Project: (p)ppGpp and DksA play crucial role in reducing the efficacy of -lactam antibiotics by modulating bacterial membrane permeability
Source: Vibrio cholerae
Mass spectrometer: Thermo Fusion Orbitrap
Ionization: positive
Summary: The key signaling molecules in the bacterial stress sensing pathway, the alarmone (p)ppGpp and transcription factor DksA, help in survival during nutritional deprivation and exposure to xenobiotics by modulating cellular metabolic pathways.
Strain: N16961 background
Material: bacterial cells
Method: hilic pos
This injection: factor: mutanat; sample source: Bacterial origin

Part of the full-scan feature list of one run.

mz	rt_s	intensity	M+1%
314.0638	324	2.0e4	-
398.1689	324	1.5e4	-
206.0482	324	1.3e4	-
406.1111	324	1.1e4	-
528.5377	324	9.4e3	-
752.9286	324	8.2e3	-
775.8549	324	7.6e3	-
582.4227	324	7.6e3	-
773.8584	324	6.5e3	-
356.6844	324	6.5e3	-
115.0754	324	5.2e3	-
169.0374	324	5.0e3	-
208.1445	326	3.2e4	-
173.1285	326	2.7e4	-
452.3596	326	1.8e4	-
300.2018	326	8.6e3	-
380.6726	326	8.1e3	-
638.9650	326	7.0e3	-
537.1656	326	6.8e3	-
183.1128	326	6.3e3	-
251.2047	326	5.7e3	-
213.8473	326	5.2e3	-
446.7908	326	4.7e3	-
199.1805	328	4.8e4	-
263.0697	328	4.0e4	-
189.1234	328	1.9e4	-
186.8283	328	1.8e4	-
148.0969	328	1.7e4	-
474.2562	328	1.2e4	-
288.1376	328	1.1e4	-
310.9047	328	9.9e3	-
517.1432	328	9.8e3	-
269.1608	328	9.4e3	-
431.2502	328	9.2e3	-
260.1857	328	7.4e3	-
374.6557	328	6.2e3	-
446.5907	328	5.8e3	-
678.4000	328	5.2e3	-
482.5586	328	5.2e3	-
138.0550	330	2.2e4	-
454.6051	330	1.9e4	-
479.1874	330	1.8e4	-
316.1867	330	1.5e4	-
304.7427	330	1.5e4	-
178.0241	330	1.4e4	-
472.5764	330	1.1e4	-
170.8544	330	1.1e4	-
188.1645	330	1.1e4	-
118.1227	330	1.0e4	-
686.4075	330	1.0e4	-
167.0485	330	9.1e3	-
248.7814	330	8.4e3	-
218.1751	330	8.3e3	-
534.7001	330	8.1e3	-
317.1820	330	7.8e3	-
154.0050	330	7.5e3	-
239.1061	330	7.5e3	-
306.7400	330	7.3e3	-
175.1329	330	7.0e3	-
522.7208	330	6.9e3	-
676.4031	330	6.8e3	-
450.6107	330	6.5e3	-
504.7493	330	6.5e3	-
324.7115	330	6.4e3	-
220.9016	330	6.0e3	-
287.7799	330	5.7e3	-
694.3746	330	5.1e3	-
123.0917	330	4.6e3	-
473.2647	331	4.2e4	-
198.0873	331	4.2e4	-
155.0815	331	3.5e4	-
193.9980	331	2.9e4	-
341.3163	331	2.6e4	-
322.7140	331	2.1e4	-
244.7869	331	1.8e4	-
267.2180	331	1.6e4	-
148.0605	331	1.5e4	-
226.1550	331	1.1e4	-
166.0517	331	8.8e3	-
315.9517	331	8.7e3	-
438.6312	331	7.5e3	-
502.7520	331	7.3e3	-
436.6340	331	7.3e3	-
444.7935	331	7.2e3	-
692.3769	331	6.6e3	-
172.8514	331	6.4e3	-
326.2075	331	6.3e3	-
160.0969	331	6.1e3	-
185.0215	331	6.0e3	-
474.5738	331	5.4e3	-
163.0399	331	4.6e3	-
136.0758	333	4.5e4	-
286.1762	333	2.3e4	-
520.7233	333	1.2e4	-
246.1449	333	8.9e3	-
242.0190	333	7.5e3	-
119.0162	333	6.2e3	-
488.2715	333	5.9e3	-
447.2447	333	5.9e3	-
431.2865	333	5.4e3	-
